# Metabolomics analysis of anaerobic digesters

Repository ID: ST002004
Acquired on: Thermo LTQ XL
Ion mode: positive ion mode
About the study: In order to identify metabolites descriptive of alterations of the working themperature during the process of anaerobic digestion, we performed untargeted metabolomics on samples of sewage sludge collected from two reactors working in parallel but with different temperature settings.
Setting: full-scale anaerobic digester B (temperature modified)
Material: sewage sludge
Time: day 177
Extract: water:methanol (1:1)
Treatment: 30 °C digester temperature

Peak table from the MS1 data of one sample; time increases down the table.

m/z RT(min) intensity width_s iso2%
435.250 11.57 1.6e4 5 -
413.078 11.57 1.4e4 6 -
390.099 11.58 2.4e5 81 -
148.060 11.58 7.4e4 8 -
204.967 11.58 4.9e4 27 -
285.975 11.58 3.0e4 37 -
479.276 11.58 1.7e4 25 -
451.150 11.60 3.1e4 8 -
443.629 11.60 1.7e4 4 -
216.063 11.61 2.5e4 7 -
104.977 11.61 2.4e4 8 -
495.086 11.61 2.0e4 32 -
242.962 11.61 1.7e4 26 -
368.974 11.63 1.6e4 12 -
471.612 11.63 1.2e4 5 -
158.912 11.63 9.8e3 6 -
268.993 11.64 2.8e4 4 -
365.073 11.64 1.4e4 5 -
464.623 11.64 1.3e4 10 -
451.647 11.66 2.4e4 18 -
523.301 11.66 1.8e4 16 -
176.103 11.66 1.4e4 8 -
346.051 11.67 1.3e5 26 -
180.987 11.67 7.6e4 10 -
300.946 11.67 6.2e4 38 -
309.098 11.69 2.8e5 120 -
594.203 11.69 4.7e4 23 -
371.079 11.69 2.2e4 7 -
62.981 11.69 2.1e4 26 -
524.623 11.69 1.4e4 4 -
325.072 11.70 1.2e5 16 -
609.175 11.70 8.4e4 29 -
428.054 11.70 4.7e4 28 -
82.026 11.70 4.5e4 15 -
186.998 11.70 4.2e4 13 -
268.097 11.70 3.7e4 19 -
483.622 11.70 3.5e4 18 -
80.993 11.70 2.6e4 11 -
382.949 11.70 2.4e4 35 -
451.615 11.70 2.3e4 16 -
78.955 11.70 9.2e3 8 -
326.067 11.71 8.3e4 18 -
186.999 11.71 3.5e4 13 -
595.197 11.71 2.8e4 25 -
120.964 11.71 2.6e4 14 -
597.172 11.73 2.8e4 31 -
138.938 11.73 1.9e4 7 -
65.012 11.73 1.4e4 7 -
200.023 11.74 1.2e5 37 -
594.204 11.74 4.0e4 31 -
510.056 11.74 2.2e4 30 -
220.941 11.74 1.6e4 21 -
615.183 11.76 3.2e4 24 -
144.927 11.76 2.2e4 30 -
463.628 11.76 2.1e4 8 -
118.086 11.76 1.6e4 8 -
347.055 11.76 1.4e4 9 -
173.078 11.76 9.7e3 11 -
96.921 11.77 4.5e4 55 -
308.102 11.77 3.7e4 26 -
460.622 11.77 2.7e4 26 -
491.608 11.77 1.8e4 8 -
471.612 11.77 1.7e4 9 -
321.046 11.77 1.5e4 8 -
414.077 11.77 1.3e4 6 -
104.070 11.79 1.8e4 9 -
611.172 11.79 1.7e4 20 -
195.079 11.80 1.9e5 14 -
217.061 11.80 1.0e5 15 -
122.964 11.80 7.7e4 41 -
239.043 11.80 4.4e4 11 -
186.999 11.80 1.8e4 25 -
98.919 11.80 1.7e4 15 -
308.112 11.80 1.4e4 4 -
593.201 11.82 1.9e5 31 -
218.943 11.82 1.2e5 39 -
212.106 11.82 3.1e4 11 -
360.958 11.82 2.9e4 11 -
386.073 11.82 2.5e4 16 -
459.634 11.82 1.6e4 9 -
443.626 11.82 1.6e4 7 -
365.072 11.82 1.0e4 9 -
452.115 11.82 1.0e4 8 -
326.067 11.83 7.5e4 17 -
406.072 11.83 5.9e4 40 -
233.035 11.83 2.9e4 11 -
311.094 11.83 1.8e4 42 -
146.094 11.83 1.4e4 4 -
308.933 11.83 1.4e4 5 -
214.083 11.83 1.3e4 65 -
310.099 11.85 3.2e4 29 -
156.042 11.85 2.3e4 18 -
222.152 11.85 1.3e4 11 -
388.036 11.86 1.6e4 4 -
136.940 11.88 3.2e5 19 -
255.017 11.88 1.8e4 16 -
442.961 11.88 1.2e4 6 -
121.969 11.89 1.7e4 8 -
128.954 11.89 1.6e4 14 -
289.112 11.89 1.4e4 21 -
77.071 11.89 1.2e4 28 -
246.951 11.89 1.1e4 11 -
262.925 11.90 1.1e4 8 -
199.180 11.90 9.7e3 11 -
62.060 11.92 8.4e3 7 -
60.044 11.93 4.0e5 4 -
324.076 11.93 1.5e4 9 -
247.128 11.93 1.5e4 4 -
76.075 11.96 3.0e4 16 -
288.117 11.96 2.3e4 25 -
286.105 11.96 2.0e4 43 -
330.060 11.96 1.4e4 5 -
345.170 11.96 9.8e3 4 -
366.054 11.98 3.4e4 25 -
106.971 11.98 1.4e4 11 -
165.113 11.99 6.0e4 18 -
308.101 11.99 3.4e4 26 -
78.955 11.99 1.7e4 31 -
375.250 11.99 1.7e4 9 -
156.042 11.99 1.5e4 20 -
242.961 11.99 1.4e4 24 -
308.108 11.99 1.3e4 16 -
165.109 12.01 5.8e4 9 -
327.071 12.01 8.8e3 5 -
178.924 12.02 1.2e4 21 -
414.321 12.02 1.0e4 7 -
173.078 12.04 8.0e3 10 -
136.940 12.05 3.5e5 21 -
80.947 12.05 6.1e4 6 -
180.894 12.05 1.1e4 4 -
151.096 12.05 9.8e3 7 -
138.938 12.07 3.4e4 57 -
121.969 12.07 2.1e4 19 -
146.093 12.07 1.5e4 9 -
610.177 12.07 1.4e4 36 -
65.012 12.07 1.4e4 27 -
288.116 12.08 2.4e4 9 -
265.111 12.08 2.3e4 11 -
114.091 12.08 1.5e4 22 -
158.912 12.08 1.1e4 9 -
186.990 12.08 1.1e4 4 -
164.947 12.08 8.6e3 8 -
287.116 12.10 2.7e5 114 -
269.101 12.10 1.1e4 12 -
325.072 12.11 8.4e4 11 -
65.019 12.11 7.0e4 19 -
96.921 12.11 4.3e4 8 -
277.061 12.11 1.7e4 14 -
64.023 12.11 1.6e4 17 -
98.918 12.11 1.5e4 39 -
615.184 12.11 8.8e3 7 -
165.109 12.12 4.4e4 10 -
194.611 12.15 9.3e3 25 -
112.895 12.17 2.2e4 41 -
391.102 12.17 1.4e4 11 -
283.069 12.18 7.9e3 6 -
146.018 12.20 5.6e4 21 -
80.947 12.20 5.1e4 9 -
308.087 12.20 3.5e4 14 -
459.634 12.20 1.6e4 24 -
186.991 12.20 1.6e4 5 -
104.990 12.21 4.1e4 5 -
288.117 12.21 2.8e4 24 -
82.945 12.21 2.3e4 9 -
105.007 12.21 1.9e4 18 -
285.974 12.21 1.6e4 12 -
286.098 12.21 1.4e4 19 -
153.063 12.23 1.2e4 21 -
330.062 12.23 9.4e3 11 -
325.072 12.24 8.9e4 4 -
451.646 12.24 2.3e4 10 -
286.105 12.26 3.3e4 19 -
308.104 12.26 3.1e4 9 -
64.018 12.26 1.2e4 19 -
308.112 12.26 1.1e4 11 -
186.999 12.26 1.1e4 11 -
308.078 12.27 1.1e4 12 -
165.109 12.29 5.1e4 10 -
105.995 12.29 3.3e4 18 -
331.080 12.29 1.7e4 4 -
362.025 12.29 1.3e4 17 -
186.991 12.29 9.9e3 7 -
242.961 12.29 9.1e3 12 -
64.016 12.30 6.8e4 11 -
286.108 12.30 5.0e4 14 -
286.121 12.30 4.5e4 15 -
82.026 12.30 3.5e4 17 -
452.634 12.30 1.1e4 11 -
60.045 12.30 9.4e3 11 -
120.964 12.32 3.4e4 13 -
384.081 12.32 1.1e4 16 -
80.947 12.33 4.9e4 9 -
368.051 12.33 1.1e4 17 -
268.098 12.35 3.0e4 18 -
567.329 12.35 1.1e4 5 -
442.960 12.35 8.1e3 5 -
697.522 12.38 2.2e4 11 -
414.320 12.38 1.5e4 17 -
311.095 12.38 1.5e4 32 -
64.023 12.38 1.2e4 14 -
508.331 12.38 8.8e3 5 -
165.109 12.39 5.8e4 4 -
118.086 12.39 2.1e4 52 -
286.097 12.39 1.4e4 9 -
593.702 12.40 1.4e4 34 -
136.940 12.42 2.9e5 14 -
308.089 12.42 4.9e4 6 -
80.947 12.43 3.1e4 13 -
601.188 12.43 2.0e4 36 -
205.081 12.43 1.3e4 7 -
382.028 12.45 2.1e4 22 -
246.206 12.45 1.3e4 15 -
325.072 12.46 8.2e4 15 -
346.163 12.46 1.9e4 40 -
332.074 12.46 1.4e4 17 -
331.080 12.46 1.3e4 14 -
90.091 12.46 9.5e3 21 -
243.287 12.46 9.3e3 7 -
217.104 12.46 8.7e3 12 -
286.254 12.46 7.7e3 7 -
308.101 12.48 4.3e4 12 -
212.086 12.48 3.4e4 68 -
611.171 12.48 1.6e4 17 -
384.025 12.48 1.1e4 13 -
215.125 12.48 8.6e3 9 -
288.109 12.49 1.7e5 102 -
450.648 12.49 7.3e4 34 -
286.107 12.49 3.8e4 46 -
458.635 12.49 3.0e4 17 -
150.094 12.49 1.4e4 15 -
146.093 12.49 1.1e4 18 -
344.166 12.51 2.8e5 43 -
326.067 12.51 6.6e4 34 -
594.203 12.51 3.7e4 39 -
308.104 12.51 2.5e4 9 -
101.070 12.51 2.1e4 58 -
324.061 12.51 1.3e4 5 -
193.144 12.51 8.5e3 16 -
136.940 12.52 1.7e5 9 -
473.840 12.52 1.4e4 11 -
144.927 12.52 9.5e3 6 -
114.091 12.54 1.3e4 7 -
105.995 12.55 2.3e4 4 -
459.137 12.55 1.6e4 23 -
286.127 12.55 1.5e4 11 -
286.124 12.55 1.3e4 6 -
308.079 12.55 1.1e4 12 -
166.016 12.55 1.1e4 9 -
81.987 12.57 6.8e4 65 -
473.338 12.57 2.8e4 7 -
464.305 12.57 1.3e4 13 -
219.097 12.58 2.3e4 10 -
242.087 12.58 1.4e4 7 -
164.103 12.58 1.0e4 7 -
162.950 12.58 8.0e3 8 -
308.090 12.60 4.6e4 5 -
289.113 12.60 2.1e4 30 -
286.098 12.60 1.6e4 25 -
164.049 12.60 7.7e3 11 -
105.042 12.61 1.2e5 31 -
325.072 12.61 8.8e4 35 -
101.071 12.61 3.5e4 18 -
82.026 12.61 3.1e4 22 -
261.130 12.61 1.1e4 9 -
132.101 12.61 9.3e3 15 -
164.118 12.61 8.9e3 4 -
96.921 12.63 3.8e4 35 -
260.928 12.63 1.3e4 9 -
121.969 12.63 8.7e3 4 -
80.947 12.66 3.1e4 15 -
326.067 12.67 6.5e4 17 -
364.091 12.67 4.0e4 47 -
112.895 12.67 1.9e4 24 -
402.047 12.67 1.7e4 13 -
62.982 12.68 1.1e4 8 -
59.061 12.70 1.9e4 11 -
324.076 12.70 1.8e4 17 -
258.110 12.70 1.5e4 5 -
82.945 12.70 1.4e4 36 -
351.001 12.70 1.1e4 8 -
217.104 12.70 8.1e3 12 -
458.636 12.73 3.9e4 11 -
310.184 12.73 1.2e4 6 -
205.081 12.73 1.2e4 7 -
368.050 12.73 1.0e4 12 -
83.060 12.73 8.4e3 16 -
288.202 12.74 3.4e4 14 -
345.170 12.74 2.8e4 28 -
269.100 12.74 1.0e4 23 -
165.109 12.76 9.8e4 13 -
414.321 12.76 9.8e3 5 -
114.893 12.76 9.4e3 12 -
449.216 12.79 3.6e4 35 -
288.117 12.79 2.5e4 54 -
164.116 12.79 1.7e4 4 -
104.107 12.80 3.2e4 5 -
170.128 12.80 3.2e4 51 -
222.151 12.80 2.1e4 39 -
164.102 12.80 1.7e4 31 -
375.250 12.80 1.4e4 13 -
124.095 12.80 1.1e4 8 -
567.328 12.80 8.0e3 13 -
131.162 12.82 1.2e4 7 -
164.171 12.82 1.0e4 13 -
303.067 12.83 5.7e4 4 -
286.122 12.83 3.2e4 18 -
176.139 12.83 2.3e4 11 -
308.087 12.83 2.2e4 10 -
120.964 12.83 1.6e4 34 -
151.096 12.83 1.5e4 42 -
420.280 12.83 1.5e4 50 -
286.120 12.85 4.0e4 40 -
80.948 12.85 3.0e4 12 -
146.094 12.85 2.7e4 7 -
82.026 12.85 2.1e4 8 -
77.071 12.85 1.6e4 35 -
459.136 12.85 1.4e4 23 -
326.067 12.86 5.4e4 17 -
362.025 12.86 8.6e3 5 -
459.634 12.88 1.6e4 14 -
346.163 12.88 1.5e4 25 -
192.141 12.89 9.7e4 58 -
366.054 12.89 1.7e4 18 -
370.295 12.89 1.2e4 10 -
306.263 12.89 1.1e4 10 -
508.331 12.89 9.4e3 6 -
165.116 12.89 8.2e3 11 -
458.639 12.91 8.2e3 5 -
297.991 12.92 1.0e4 11 -
206.046 12.92 9.3e3 4 -
268.096 12.94 3.9e4 14 -
163.132 12.94 9.1e3 14 -
286.126 12.95 1.1e4 5 -
150.094 12.97 1.3e4 24 -
308.100 12.98 2.9e4 15 -
246.206 13.01 2.1e4 9 -
80.947 13.01 1.8e4 7 -
98.918 13.01 1.6e4 12 -
165.109 13.02 1.5e5 17 -
326.067 13.02 6.1e4 19 -
104.993 13.04 1.8e4 19 -
324.076 13.04 1.0e4 9 -
286.108 13.05 3.2e4 8 -
391.283 13.05 1.3e4 21 -
124.095 13.05 1.1e4 20 -
114.892 13.05 9.3e3 9 -
101.070 13.07 3.8e4 25 -
458.347 13.07 1.5e4 10 -
214.083 13.07 1.2e4 32 -
308.089 13.08 1.5e4 17 -
183.047 13.08 8.3e3 25 -
507.328 13.10 2.7e4 31 -
268.103 13.10 2.5e4 61 -
325.072 13.11 6.1e4 4 -
80.948 13.11 2.3e4 20 -
414.321 13.11 1.5e4 22 -
370.295 13.11 1.4e4 17 -
289.113 13.11 1.4e4 18 -
311.095 13.11 1.4e4 24 -
463.302 13.13 3.9e4 88 -
364.091 13.13 3.3e4 40 -
82.026 13.13 2.3e4 31 -
131.162 13.13 1.0e4 22 -
305.157 13.14 1.2e4 10 -
104.107 13.16 3.1e4 28 -
164.140 13.16 1.2e4 20 -
359.239 13.16 7.8e3 9 -
325.073 13.17 5.8e4 14 -
164.106 13.17 5.5e4 10 -
81.987 13.17 4.0e4 8 -
98.919 13.17 1.3e4 6 -
217.104 13.17 1.3e4 29 -
61.047 13.17 1.2e4 23 -
192.141 13.19 1.1e5 88 -
308.090 13.19 1.2e4 7 -
151.096 13.19 1.2e4 21 -
204.141 13.20 2.3e4 44 -
286.103 13.20 1.4e4 16 -
261.130 13.22 1.1e4 24 -
104.994 13.22 8.8e3 4 -
455.347 13.23 1.2e4 10 -
146.099 13.23 9.7e3 11 -
206.046 13.23 9.3e3 11 -
74.096 13.26 1.2e5 106 -
112.895 13.26 2.3e4 19 -
551.354 13.26 1.3e4 6 -
123.091 13.28 2.9e5 46 -
523.301 13.28 1.5e4 62 -
114.091 13.28 1.4e4 20 -
289.113 13.28 1.3e4 10 -
243.287 13.28 9.3e3 5 -
167.110 13.28 7.9e3 12 -
286.129 13.29 9.3e3 15 -
114.893 13.29 7.9e3 14 -
284.085 13.31 1.3e4 44 -
286.121 13.32 2.8e4 31 -
286.108 13.34 3.0e4 10 -
81.987 13.35 7.5e4 34 -
164.106 13.35 6.0e4 14 -
268.097 13.35 5.5e4 9 -
